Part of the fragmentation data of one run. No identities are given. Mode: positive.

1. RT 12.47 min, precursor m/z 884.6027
137.0511:76 | 184.0686:95 | 283.0168:94 | 455.2351:81 | 499.2451:79 | 639.4901:94 | 664.9901:74 | 697.5273:131 | 714.6777:82 | 816.5801:121 | 817.5914:112 | 818.6020:104 | 881.5230:76 | 884.6023:999

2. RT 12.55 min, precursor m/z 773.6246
120.9650:48 | 164.0078:66 | 184.0729:999 | 185.0776:81 | 361.2663:32 | 385.2745:34 | 463.2199:35 | 633.5262:39 | 729.4832:95 | 731.4991:52 | 770.5348:43

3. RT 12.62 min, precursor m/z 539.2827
109.1039:38 | 193.0804:32 | 237.1116:43 | 252.2695:179 | 253.2659:45 | 264.2686:999 | 265.1113:31 | 265.2701:248 | 279.1259:36 | 280.2628:39 | 282.2769:193 | 283.2791:95 | 325.1588:32 | 537.4436:33

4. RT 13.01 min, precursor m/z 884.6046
123.0399:78 | 184.0724:88 | 238.1126:71 | 249.1165:83 | 315.0816:79 | 425.2294:73 | 525.2943:103 | 539.2906:73 | 757.5499:109 | 816.5936:193 | 818.5980:86 | 820.6033:92 | 881.5616:112 | 884.6108:999

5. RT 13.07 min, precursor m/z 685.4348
184.0739:8 | 237.1426:6 | 440.2006:5 | 496.2714:18 | 497.2716:9 | 552.3383:9 | 553.3364:9 | 609.4021:10 | 665.4569:8 | 685.4349:999

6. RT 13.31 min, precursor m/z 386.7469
107.0863:43 | 124.9995:45 | 183.0272:38 | 184.0721:999 | 185.0791:44 | 236.2374:111 | 240.0092:42 | 256.0002:210 | 264.2693:44 | 274.0106:67 | 280.1376:47 | 326.1727:37 | 356.2289:46 | 365.2352:52

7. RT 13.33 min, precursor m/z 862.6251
184.0725:314 | 264.2678:730 | 265.2708:140 | 282.2736:70 | 502.4974:115 | 503.5042:82 | 520.5049:999 | 521.5067:279 | 522.5171:115 | 540.5352:91 | 682.5543:50 | 844.6104:142 | 845.6085:62 | 845.6391:68

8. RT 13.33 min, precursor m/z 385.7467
124.9999:53 | 184.0733:999 | 185.0754:143 | 236.2395:91 | 237.9907:67 | 256.0009:362 | 257.0038:68 | 264.2704:61 | 274.0144:98 | 356.2318:121 | 356.7360:92 | 365.2351:75 | 365.7342:64 | 374.2300:55

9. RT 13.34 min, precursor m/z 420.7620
95.0842:111 | 124.9986:201 | 163.0157:329 | 184.0733:259 | 213.9562:105 | 333.1555:317 | 334.1612:216 | 335.1658:999 | 336.1682:388 | 351.1615:154 | 353.1749:230 | 355.1896:408 | 356.1890:118 | 359.1658:131

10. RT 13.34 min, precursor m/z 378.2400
184.0727:999 | 184.0983:162 | 185.0768:138 | 256.0045:429 | 262.2537:300 | 263.2513:148 | 275.0151:132 | 302.1950:153 | 335.1743:159 | 348.2418:295 | 351.1734:134 | 368.3501:163 | 369.2350:377 | 369.7293:230

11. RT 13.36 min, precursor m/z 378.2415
162.9460:273 | 180.9576:203 | 184.0713:999 | 198.9676:174 | 216.9770:599 | 236.2342:467 | 256.0024:955 | 260.2361:165 | 262.2483:708 | 274.0121:380 | 348.2414:343 | 357.2480:324 | 369.2376:285 | 378.2463:365

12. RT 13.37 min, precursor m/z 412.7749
172.9518:100 | 184.0756:117 | 319.1947:316 | 333.1454:88 | 335.1669:220 | 337.2023:999 | 338.2055:150 | 339.2205:150 | 340.2240:98 | 343.1985:148 | 355.2090:175 | 357.2304:118 | 359.1635:87 | 359.2505:117

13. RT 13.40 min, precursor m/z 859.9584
184.0741:115 | 201.1268:93 | 229.1200:82 | 264.2671:57 | 502.4977:121 | 520.5067:999 | 521.5059:317 | 538.5213:151 | 599.5014:73 | 603.5292:62 | 627.5424:78 | 844.6161:443 | 845.6225:187 | 859.9548:585

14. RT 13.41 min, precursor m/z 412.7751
86.1005:106 | 119.0878:80 | 181.0288:71 | 228.9798:67 | 319.1942:218 | 335.1615:101 | 337.2057:999 | 338.2043:107 | 339.2176:374 | 341.2375:71 | 355.2193:82 | 357.2317:115 | 359.1783:83 | 359.2376:92

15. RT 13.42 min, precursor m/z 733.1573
86.0967:59 | 136.0758:49 | 175.1183:69 | 184.0729:999 | 185.0784:71 | 233.1653:46 | 234.1213:36 | 588.5371:45 | 688.3802:50 | 728.3934:49 | 729.1486:45 | 729.3977:45 | 731.6069:63 | 733.1555:850

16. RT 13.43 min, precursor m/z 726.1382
129.1019:260 | 166.0847:340 | 184.0723:274 | 337.2721:890 | 338.2781:222 | 339.2862:490 | 361.2701:272 | 363.2883:427 | 364.2587:261 | 390.2719:227 | 585.5213:488 | 586.5237:255 | 587.5335:594 | 726.1385:999

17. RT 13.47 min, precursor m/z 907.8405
460.2416:115 | 529.2542:97 | 627.5234:108 | 629.5506:99 | 701.5469:108 | 854.4468:130 | 873.0995:105 | 892.1285:106 | 904.7370:108 | 905.0701:110 | 905.8546:103 | 906.1302:100 | 906.2429:110 | 907.8373:999

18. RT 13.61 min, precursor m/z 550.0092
115.9622:999 | 131.9741:294 | 133.9677:904 | 151.9810:480 | 159.0924:385 | 250.9366:247 | 470.8076:251 | 508.9750:707 | 517.9712:391 | 526.5001:378 | 526.9893:718 | 527.4969:335 | 531.9930:253 | 543.7308:257

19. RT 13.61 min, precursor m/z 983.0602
143.1239:108 | 536.2568:84 | 767.8965:130 | 837.4921:106 | 855.3013:99 | 881.0533:99 | 883.9396:148 | 891.2923:87 | 909.7256:131 | 922.0128:999 | 922.1077:122 | 930.0085:147 | 943.9785:140 | 968.0020:131

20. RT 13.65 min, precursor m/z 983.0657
110.0690:78 | 236.1499:81 | 317.0091:81 | 697.2430:70 | 812.7739:82 | 835.6011:76 | 874.6200:71 | 904.6930:79 | 922.0178:999 | 922.1218:91 | 923.0070:295 | 944.0225:77 | 956.4904:89 | 972.9417:95

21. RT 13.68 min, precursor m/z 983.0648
102.0578:74 | 186.1224:66 | 264.2690:71 | 270.1489:73 | 376.0971:98 | 477.3545:64 | 486.0609:59 | 671.0358:73 | 787.6734:75 | 839.7701:92 | 841.6979:66 | 922.0145:999 | 922.9927:147 | 923.0355:235

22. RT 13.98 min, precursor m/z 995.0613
187.1515:53 | 203.0605:49 | 328.2430:49 | 478.8655:56 | 601.7241:51 | 605.1689:74 | 759.7329:67 | 773.7423:58 | 846.6935:55 | 847.6688:56 | 922.0132:999 | 923.0169:279 | 923.3395:50 | 924.0167:108

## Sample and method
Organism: Homo sapiens
MS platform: maXis
Method: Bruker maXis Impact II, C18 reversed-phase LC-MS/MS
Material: sputum
Extract: ethyl acetate and methanol
Clinical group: cystic fibrosis
Data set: Longitudinal CF Sputum Samples
Tags: Cystic Fibrosis
Repository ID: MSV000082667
